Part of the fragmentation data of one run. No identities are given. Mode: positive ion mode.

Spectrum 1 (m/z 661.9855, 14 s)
659.987, 100%; 112.894, 56%; 114.894, 53%; 592.856, 50%; 476.938, 45%
294.871, 40%; 191.038, 39%; 216.924, 39%; 96.920, 35%; 418.992, 34%
403.004, 33%; 594.861, 30%; 460.965, 27%; 464.852, 27%; 232.895, 24%
248.868, 23%; 206.894, 23%; 528.950, 23%; 203.060, 22%; 376.764, 22%
284.823, 20%; 218.916, 19%

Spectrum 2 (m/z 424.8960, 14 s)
381.024, 100%; 112.896, 31%; 191.041, 26%; 191.079, 14%; 232.895, 12%
114.891, 12%; 228.812, 10%; 260.842, 9%; 238.837, 9%; 316.855, 7%
318.797, 7%; 286.770, 7%; 202.894, 7%; 255.027, 7%; 257.952, 6%
198.867, 6%; 252.880, 6%; 381.888, 6%; 330.972, 6%; 354.780, 6%
337.038, 6%; 390.999, 6%

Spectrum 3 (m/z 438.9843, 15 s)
403.008, 100%; 381.029, 14%; 404.015, 11%; 256.818, 9%; 207.026, 8%
397.005, 7%; 80.948, 7%; 198.858, 6%; 398.999, 6%; 258.815, 6%
206.892, 5%; 164.933, 5%; 200.870, 5%; 340.997, 5%; 323.005, 5%
405.013, 5%; 280.835, 4%; 148.033, 4%; 140.912, 3%; 407.665, 3%
114.890, 3%; 260.839, 3%

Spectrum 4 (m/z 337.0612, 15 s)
337.062, 100%; 279.056, 15%; 204.024, 13%; 132.002, 6%; 217.054, 5%
203.081, 3%; 233.054, 3%; 221.086, 3%; 173.137, 2%; 164.930, 2%
138.051, 2%; 178.007, 2%; 164.032, 2%; 203.046, 2%; 180.902, 2%
162.047, 2%; 175.043, 1%; 265.060, 1%; 291.049, 1%; 204.085, 1%
199.064, 1%; 160.035, 1%

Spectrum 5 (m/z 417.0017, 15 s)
381.025, 100%; 359.043, 18%; 382.031, 10%; 199.988, 7%; 269.046, 5%
337.036, 4%; 323.019, 3%; 383.029, 3%; 358.992, 2%; 353.031, 2%
255.029, 2%; 360.044, 2%

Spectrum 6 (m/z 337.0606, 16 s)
337.061, 100%; 204.024, 12%; 279.053, 9%; 203.074, 8%; 247.065, 5%
132.001, 3%; 233.049, 3%; 178.008, 3%; 217.053, 2%; 146.017, 2%
280.061, 2%; 204.080, 2%; 96.920, 2%; 175.047, 1%; 261.045, 1%
205.026, 1%; 80.947, 1%; 221.087, 1%; 293.076, 1%; 164.024, 1%
235.065, 1%; 248.073, 1%

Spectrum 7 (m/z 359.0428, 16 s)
359.045, 100%; 269.048, 22%; 199.989, 10%; 301.037, 7%; 204.024, 5%
255.033, 4%; 270.052, 2%; 287.057, 2%; 257.044, 2%; 226.001, 2%
315.055, 2%; 271.062, 2%; 132.001, 2%; 313.023, 2%; 185.065, 1%
134.020, 1%; 241.018, 1%; 138.048, 1%; 178.001, 1%; 189.063, 1%
126.973, 1%; 229.052, 1%

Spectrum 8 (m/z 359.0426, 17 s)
359.042, 100%; 269.046, 21%; 301.036, 8%; 199.990, 7%; 315.058, 7%
257.045, 4%; 204.021, 4%; 270.052, 4%; 271.062, 3%; 226.002, 3%
287.056, 2%; 341.023, 2%; 210.008, 2%; 313.042, 2%; 134.021, 2%
288.072, 2%; 329.004, 2%; 160.039, 1%; 303.040, 1%; 342.038, 1%
225.027, 1%; 178.004, 1%

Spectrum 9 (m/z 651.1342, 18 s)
315.079, 100%; 359.041, 83%; 651.132, 24%; 316.082, 13%; 403.006, 7%
360.044, 6%; 337.062, 6%; 269.048, 4%; 317.085, 4%; 204.021, 3%
199.989, 3%; 203.049, 3%; 438.978, 2%; 313.036, 2%

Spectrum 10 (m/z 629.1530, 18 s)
337.060, 100%; 315.078, 18%; 338.062, 14%; 629.149, 8%; 339.068, 5%
204.025, 3%

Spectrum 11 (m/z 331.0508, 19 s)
331.052, 100%; 287.056, 31%; 305.063, 14%; 203.054, 12%; 269.045, 10%
225.051, 9%; 243.065, 9%; 132.987, 7%; 138.021, 5%; 261.071, 5%
171.991, 5%; 234.926, 4%; 126.021, 4%; 172.027, 4%; 211.055, 4%
279.084, 4%; 245.036, 4%; 291.775, 4%; 98.916, 3%; 305.034, 3%
135.068, 3%; 207.043, 3%

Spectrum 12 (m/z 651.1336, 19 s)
315.079, 100%; 359.042, 71%; 651.135, 35%; 360.046, 14%; 316.077, 9%
356.041, 4%; 199.986, 3%; 269.048, 3%; 219.023, 3%; 315.020, 3%
203.054, 3%; 337.059, 3%; 255.031, 3%; 403.000, 2%; 438.984, 2%
182.038, 2%

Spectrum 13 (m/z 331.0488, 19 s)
331.051, 100%; 243.065, 27%; 305.074, 15%; 288.061, 14%; 225.052, 11%
287.060, 9%; 124.006, 9%; 269.044, 8%; 251.029, 7%; 208.043, 7%
128.006, 7%; 198.006, 5%; 204.083, 5%; 252.043, 5%; 199.070, 5%
261.077, 5%; 164.021, 5%; 203.050, 5%; 205.089, 5%; 187.015, 5%
211.065, 5%; 169.027, 4%

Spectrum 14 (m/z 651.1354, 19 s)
315.078, 100%; 359.042, 62%; 651.134, 27%; 316.083, 9%; 360.044, 8%
403.008, 6%; 337.058, 6%; 438.987, 3%; 269.047, 3%; 203.048, 3%
317.086, 2%; 617.011, 2%

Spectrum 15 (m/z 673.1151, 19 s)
673.118, 100%; 315.079, 60%; 337.061, 53%; 381.023, 38%; 359.041, 14%
460.971, 13%; 338.062, 8%; 203.048, 6%; 382.026, 6%; 378.012, 6%
316.080, 5%; 160.057, 5%; 378.989, 5%; 582.900, 5%; 565.027, 5%
331.047, 4%; 454.954, 4%; 455.951, 4%; 636.836, 4%; 560.017, 3%
575.995, 3%; 585.480, 3%

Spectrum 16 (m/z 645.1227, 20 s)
353.028, 100%; 354.032, 19%; 355.034, 14%; 359.041, 11%; 315.073, 6%
500.953, 5%; 203.008, 5%; 337.056, 5%; 372.049, 4%; 402.997, 4%
536.892, 4%; 338.065, 4%; 463.860, 4%; 332.016, 4%; 497.990, 4%
203.054, 4%; 528.769, 4%; 322.837, 3%; 356.050, 3%; 364.171, 3%
418.983, 3%; 465.788, 3%

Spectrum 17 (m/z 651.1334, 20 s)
315.077, 100%; 359.042, 83%; 651.136, 38%; 316.079, 23%; 269.043, 11%
359.004, 10%; 361.048, 10%; 203.047, 9%; 317.088, 8%; 360.035, 8%
204.020, 7%; 438.986, 6%; 256.033, 6%; 522.147, 6%; 118.087, 4%
309.831, 4%; 612.857, 4%; 337.062, 4%; 380.997, 4%; 359.095, 4%
458.999, 4%; 375.027, 4%

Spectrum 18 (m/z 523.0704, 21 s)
353.032, 100%; 359.044, 33%; 332.039, 19%; 396.990, 18%; 203.046, 17%
349.056, 16%; 199.987, 14%; 315.052, 12%; 418.123, 11%; 279.961, 10%
448.029, 10%; 134.989, 10%; 284.011, 9%; 360.038, 8%; 407.939, 8%
320.990, 8%; 360.913, 8%; 398.941, 8%; 356.988, 8%; 352.786, 7%
356.813, 7%; 340.069, 7%

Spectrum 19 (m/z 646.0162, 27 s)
644.011, 100%; 203.052, 10%; 353.038, 8%; 359.045, 5%; 194.005, 5%
643.920, 5%; 221.023, 4%; 315.064, 3%; 358.990, 3%; 208.023, 3%
292.981, 3%; 460.971, 2%; 476.772, 2%; 643.783, 2%

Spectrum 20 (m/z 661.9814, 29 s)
659.984, 100%; 622.023, 48%; 661.975, 20%; 381.025, 13%; 403.031, 13%
659.920, 13%; 454.946, 12%; 559.898, 12%; 203.049, 11%; 434.047, 11%
484.882, 11%; 643.247, 11%; 410.844, 9%; 555.061, 9%; 605.451, 8%
315.093, 8%; 404.814, 8%; 375.002, 8%; 659.862, 8%; 456.023, 7%
596.966, 6%; 608.026, 5%

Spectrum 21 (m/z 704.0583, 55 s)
644.015, 100%; 645.019, 24%; 647.002, 4%; 643.033, 3%; 646.022, 3%
440.069, 3%; 348.863, 3%; 381.029, 2%; 634.866, 2%

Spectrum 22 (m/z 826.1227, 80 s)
622.027, 100%; 205.095, 24%; 623.033, 20%; 188.068, 17%; 229.927, 9%
560.753, 7%; 170.059, 6%; 675.448, 6%; 718.764, 5%; 555.088, 5%
206.105, 4%; 656.814, 4%; 650.907, 4%; 658.850, 4%; 742.962, 4%
676.009, 4%; 718.142, 4%; 309.281, 4%; 601.994, 4%; 175.032, 3%
540.014, 3%; 697.391, 3%

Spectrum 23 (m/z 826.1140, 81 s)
622.030, 100%; 205.097, 35%; 188.072, 20%; 623.040, 9%; 206.097, 6%
390.945, 6%; 644.009, 6%; 249.061, 6%; 644.989, 5%; 380.083, 5%
144.079, 4%; 646.042, 4%; 621.838, 4%; 288.920, 4%; 340.992, 4%
689.011, 4%; 391.979, 3%; 707.793, 3%; 736.980, 3%; 801.970, 3%
484.934, 3%; 596.616, 3%

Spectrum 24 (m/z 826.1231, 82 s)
622.029, 100%; 205.099, 39%; 623.034, 24%; 188.071, 24%; 206.104, 9%
477.983, 7%; 624.036, 5%; 227.077, 5%; 726.010, 5%; 747.006, 5%
644.001, 4%; 713.952, 4%; 205.030, 4%; 186.960, 4%; 539.341, 4%
694.901, 4%; 146.059, 4%; 214.920, 3%; 249.056, 3%; 268.931, 3%
468.932, 3%; 580.829, 3%

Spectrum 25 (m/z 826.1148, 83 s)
622.027, 100%; 205.096, 25%; 188.068, 18%; 623.031, 15%; 206.096, 6%
207.091, 5%; 146.054, 4%; 741.869, 4%; 612.549, 4%; 644.029, 4%
132.986, 3%; 366.143, 3%; 577.041, 3%; 620.074, 3%; 727.969, 3%
803.095, 3%; 290.004, 3%; 390.998, 3%; 717.135, 3%; 455.981, 3%
757.083, 3%; 624.029, 3%

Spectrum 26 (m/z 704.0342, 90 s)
644.012, 100%; 645.016, 20%; 646.011, 5%; 527.081, 4%; 643.891, 4%
135.000, 3%; 236.909, 2%; 603.047, 2%; 698.988, 2%; 646.925, 2%

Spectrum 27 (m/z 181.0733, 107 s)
181.074, 100%; 97.968, 14%; 124.050, 10%; 159.964, 9%; 130.956, 9%
157.969, 9%; 141.954, 6%

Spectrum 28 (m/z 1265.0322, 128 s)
644.011, 100%; 645.010, 13%; 1050.544, 11%; 1125.748, 10%; 1093.874, 10%
173.079, 10%; 80.946, 9%; 132.986, 8%; 876.792, 7%; 1111.679, 7%
844.717, 6%; 1126.411, 6%; 1124.008, 6%; 878.659, 5%; 932.603, 5%
643.871, 5%; 644.966, 5%; 1142.728, 5%; 885.672, 4%; 1178.599, 4%

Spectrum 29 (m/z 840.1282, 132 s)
644.011, 100%; 645.006, 19%; 526.667, 12%; 675.986, 10%; 634.732, 10%
323.021, 8%; 736.823, 8%; 153.928, 7%; 582.011, 7%; 781.029, 7%
615.020, 7%; 686.974, 6%; 619.750, 5%; 332.082, 5%; 706.680, 5%
642.858, 5%; 796.851, 5%; 798.028, 5%; 83.011, 4%; 596.773, 4%
632.784, 4%; 692.934, 4%

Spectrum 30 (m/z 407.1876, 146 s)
407.189, 100%; 86.096, 39%; 288.201, 23%; 129.098, 14%; 201.153, 13%
175.123, 12%; 346.920, 10%; 405.122, 8%; 405.304, 8%; 351.193, 7%
261.113, 7%; 351.160, 6%

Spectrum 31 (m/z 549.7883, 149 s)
549.788, 100%; 314.994, 16%; 324.145, 12%; 316.990, 12%; 110.073, 9%
430.115, 9%; 472.736, 9%; 540.218, 8%; 138.064, 8%; 344.996, 8%
540.770, 8%; 488.955, 7%; 199.137, 7%; 407.456, 7%; 296.158, 6%
506.952, 6%; 360.194, 6%; 453.193, 6%; 218.084, 6%; 487.018, 6%
288.114, 5%; 514.916, 5%

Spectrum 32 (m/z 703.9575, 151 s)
644.014, 100%; 274.096, 23%; 645.017, 14%; 646.013, 11%; 292.105, 9%
238.073, 9%; 179.036, 9%; 621.343, 7%; 138.056, 7%; 205.088, 6%
494.825, 6%; 204.090, 6%; 619.957, 5%; 643.912, 4%; 539.845, 4%
643.765, 4%; 126.051, 4%; 314.988, 4%; 456.250, 4%; 226.950, 4%
414.742, 4%; 578.839, 4%

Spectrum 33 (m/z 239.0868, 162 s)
179.069, 100%; 193.088, 50%; 194.087, 16%; 151.117, 14%; 221.082, 14%
194.155, 12%; 203.030, 12%; 214.996, 7%

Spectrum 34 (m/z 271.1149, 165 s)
271.116, 100%; 267.268, 8%; 186.219, 7%; 210.969, 6%; 231.126, 4%

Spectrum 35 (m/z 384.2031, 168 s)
384.203, 100%; 309.713, 11%; 232.939, 9%; 82.943, 6%; 144.987, 6%
205.110, 6%; 176.063, 5%; 364.852, 4%

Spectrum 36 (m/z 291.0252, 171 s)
291.026, 100%; 160.061, 23%; 211.071, 10%; 161.060, 8%; 249.071, 7%
238.902, 6%; 248.913, 5%

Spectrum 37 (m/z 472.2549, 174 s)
472.256, 100%; 470.748, 21%; 299.033, 13%; 210.117, 12%; 444.871, 12%
146.999, 11%; 166.086, 11%; 258.183, 10%; 177.118, 10%; 444.793, 10%
314.865, 9%; 382.981, 8%; 392.955, 8%; 384.102, 8%; 149.051, 7%
334.896, 7%; 402.960, 6%; 466.956, 6%

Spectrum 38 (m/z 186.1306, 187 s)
163.114, 100%; 145.106, 38%; 127.095, 30%; 186.129, 23%; 181.126, 23%
146.104, 13%; 164.118, 13%; 93.036, 11%; 170.973, 11%; 75.024, 9%
163.000, 9%; 181.935, 9%; 144.086, 8%; 107.052, 8%; 181.089, 8%
98.988, 7%; 129.069, 7%; 89.042, 7%; 140.994, 6%; 76.031, 6%
95.015, 6%; 181.013, 5%

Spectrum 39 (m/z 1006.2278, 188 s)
644.004, 100%; 645.005, 28%; 158.963, 16%; 834.343, 11%; 747.353, 10%
858.903, 10%; 940.877, 10%; 595.754, 9%; 734.665, 9%; 552.700, 9%
555.891, 8%; 945.634, 8%; 214.194, 8%; 696.077, 8%; 608.812, 8%
806.962, 8%; 824.646, 8%; 385.195, 7%; 664.911, 7%; 965.006, 7%
349.192, 7%; 849.423, 6%

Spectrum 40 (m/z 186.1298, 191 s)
163.115, 100%; 127.090, 47%; 186.130, 33%; 145.103, 23%; 101.989, 12%
181.123, 10%; 164.114, 10%; 89.041, 8%; 136.085, 8%; 103.056, 7%
86.096, 7%; 100.064, 7%; 144.990, 7%; 163.071, 7%; 79.021, 6%
143.957, 6%; 99.063, 5%; 75.021, 5%; 145.973, 5%; 163.002, 4%

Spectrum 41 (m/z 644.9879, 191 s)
644.997, 100%; 126.946, 49%; 481.895, 44%; 526.710, 42%; 250.876, 38%
426.818, 38%; 314.133, 33%; 587.028, 33%; 298.935, 31%; 408.805, 31%
463.872, 30%; 197.040, 29%; 467.235, 27%; 417.104, 26%; 443.980, 25%
503.238, 24%; 551.200, 24%; 143.027, 21%; 274.913, 20%; 158.963, 19%
607.281, 19%; 479.819, 17%

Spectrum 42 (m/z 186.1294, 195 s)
163.116, 100%; 127.096, 44%; 145.104, 28%; 181.126, 17%; 186.131, 16%
146.109, 16%; 115.057, 10%; 91.037, 8%; 156.041, 7%; 145.082, 7%
164.115, 6%; 165.889, 5%

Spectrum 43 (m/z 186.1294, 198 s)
163.112, 100%; 127.092, 24%; 181.122, 18%; 164.114, 11%; 181.012, 11%
135.083, 9%; 145.101, 8%; 99.046, 8%; 182.134, 7%; 99.058, 7%
165.088, 5%

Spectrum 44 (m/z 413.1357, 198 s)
142.936, 100%; 333.058, 20%; 351.157, 12%; 372.881, 11%; 281.046, 11%
343.122, 11%; 159.115, 10%; 273.218, 10%; 144.932, 10%; 326.919, 10%
411.237, 9%; 411.295, 8%; 311.071, 7%; 393.041, 7%; 207.131, 7%
353.007, 7%; 150.059, 6%; 143.935, 5%

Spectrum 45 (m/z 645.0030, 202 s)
644.994, 100%; 422.830, 81%; 340.949, 64%; 347.151, 49%; 487.039, 49%
476.837, 44%; 536.142, 43%; 382.932, 41%; 302.817, 40%; 584.722, 39%
216.858, 33%; 398.968, 33%; 484.893, 32%; 294.831, 29%; 318.918, 28%
450.787, 28%; 530.188, 27%; 540.208, 25%; 401.995, 24%; 416.776, 24%
369.146, 23%; 371.153, 23%

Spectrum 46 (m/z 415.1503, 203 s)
142.937, 100%; 207.032, 14%; 415.151, 13%; 174.095, 12%; 227.112, 11%
238.135, 11%; 354.184, 11%; 194.954, 9%; 244.040, 9%; 339.147, 9%
395.313, 9%; 273.085, 8%; 413.131, 7%; 135.002, 7%; 390.973, 6%
241.192, 6%; 413.308, 5%; 204.891, 5%

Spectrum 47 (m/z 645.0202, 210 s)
159.121, 100%; 226.950, 100%; 389.223, 100%; 483.270, 97%; 547.864, 97%
189.167, 79%; 498.995, 79%; 519.203, 79%; 444.000, 69%; 532.993, 69%
390.974, 67%; 477.108, 67%; 572.871, 67%; 196.856, 64%; 605.259, 64%
213.158, 59%; 535.861, 54%; 283.237, 49%; 469.787, 49%; 524.768, 49%
411.162, 46%; 470.749, 46%

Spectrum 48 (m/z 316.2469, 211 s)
316.251, 100%; 85.027, 20%; 257.183, 17%; 266.970, 6%; 149.059, 6%
250.927, 6%; 217.069, 5%; 144.101, 5%; 218.063, 5%; 201.050, 4%
192.040, 4%; 194.912, 4%

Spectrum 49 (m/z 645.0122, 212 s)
645.010, 100%; 559.990, 87%; 595.439, 85%; 432.316, 69%; 266.872, 60%
345.767, 60%; 570.956, 60%; 607.173, 56%; 313.868, 55%; 460.807, 53%
532.801, 53%; 586.002, 51%; 604.868, 51%; 522.818, 49%; 357.994, 47%
451.908, 45%; 465.278, 45%; 627.268, 44%; 522.930, 42%; 601.114, 42%
622.825, 38%; 431.242, 36%

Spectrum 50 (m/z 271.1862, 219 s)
271.188, 100%; 83.018, 11%; 204.932, 11%; 110.103, 9%; 265.102, 7%
171.080, 5%; 253.125, 4%

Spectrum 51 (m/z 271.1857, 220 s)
271.187, 100%; 195.137, 26%; 255.159, 15%; 149.137, 9%; 120.079, 7%
209.151, 5%; 211.068, 5%

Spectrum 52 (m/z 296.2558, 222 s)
296.255, 100%; 237.184, 15%; 163.139, 7%; 118.990, 7%; 163.035, 7%
178.801, 5%

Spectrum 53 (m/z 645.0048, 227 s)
299.141, 100%; 551.136, 100%; 560.978, 95%; 466.872, 72%; 482.790, 65%
337.164, 63%; 390.805, 61%; 480.022, 60%; 473.031, 58%; 559.818, 46%
135.003, 42%; 250.870, 42%; 551.231, 42%; 583.070, 42%; 483.770, 40%
490.223, 40%; 549.304, 40%; 581.748, 39%; 505.715, 37%; 371.217, 33%
385.238, 33%; 538.889, 33%

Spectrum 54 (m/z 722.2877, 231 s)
418.145, 100%; 299.137, 98%; 260.948, 15%; 157.063, 14%; 705.297, 13%
663.901, 12%; 704.291, 12%; 405.197, 12%; 545.313, 12%; 297.119, 11%
299.226, 11%; 408.142, 11%; 406.122, 11%; 520.972, 11%; 86.092, 10%
530.915, 10%; 704.247, 10%; 406.481, 9%; 407.144, 9%; 406.166, 9%
222.096, 9%; 375.198, 8%

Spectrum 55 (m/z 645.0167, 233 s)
645.015, 100%; 613.100, 44%; 442.867, 42%; 489.218, 42%; 526.776, 37%
340.349, 36%; 439.058, 35%; 385.076, 30%; 522.758, 30%; 477.204, 28%
590.696, 27%; 462.861, 25%; 532.012, 25%; 582.938, 25%; 434.890, 24%
602.422, 24%; 639.023, 24%; 449.988, 22%; 581.829, 22%; 254.946, 21%
483.060, 21%; 506.798, 21%

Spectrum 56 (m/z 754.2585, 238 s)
584.261, 100%; 299.136, 93%; 585.268, 47%; 450.118, 42%; 468.123, 25%
736.259, 20%; 300.148, 19%; 586.274, 13%; 175.039, 11%; 457.169, 11%
746.665, 11%; 712.869, 10%; 83.023, 10%; 451.111, 10%; 545.792, 10%
578.652, 10%; 659.104, 10%; 752.390, 10%; 548.834, 9%; 602.020, 9%
137.028, 8%; 282.116, 8%

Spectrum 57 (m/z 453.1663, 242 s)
453.172, 100%; 355.106, 8%; 365.860, 8%; 307.035, 7%; 348.796, 6%
164.080, 6%; 370.865, 5%; 320.935, 5%; 384.778, 5%; 362.820, 4%

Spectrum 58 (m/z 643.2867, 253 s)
643.284, 100%; 283.020, 16%; 641.320, 13%; 311.234, 13%; 461.193, 13%
98.986, 12%; 262.923, 10%; 394.807, 10%; 465.242, 9%; 549.235, 9%
264.997, 9%; 407.118, 8%; 463.218, 8%; 459.894, 8%; 503.815, 8%
366.958, 8%; 525.018, 8%; 361.278, 7%; 507.227, 7%; 602.018, 7%
363.774, 7%; 439.760, 7%

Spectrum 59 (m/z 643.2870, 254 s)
643.293, 100%; 435.242, 55%; 640.287, 53%; 522.957, 51%; 401.260, 44%
572.164, 44%; 584.245, 44%; 248.960, 42%; 292.919, 42%; 641.050, 42%
402.944, 41%; 462.192, 41%; 259.075, 38%; 203.050, 37%; 463.190, 37%
503.011, 36%; 479.826, 34%; 516.688, 34%; 548.694, 32%; 487.073, 29%
523.193, 29%; 486.163, 27%

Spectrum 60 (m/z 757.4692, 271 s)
757.475, 100%; 679.305, 11%; 329.247, 10%; 574.143, 9%; 679.056, 9%
632.925, 9%; 683.760, 9%; 331.881, 9%; 464.258, 9%; 360.925, 8%
446.727, 7%; 649.619, 7%; 143.052, 7%; 375.197, 7%; 637.798, 6%
753.508, 6%; 325.733, 6%; 342.211, 6%; 378.949, 6%; 469.242, 6%
525.736, 6%; 582.984, 6%

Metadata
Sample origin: Homo sapiens
Mass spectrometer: maXis
Dataset: DrugMetabolism
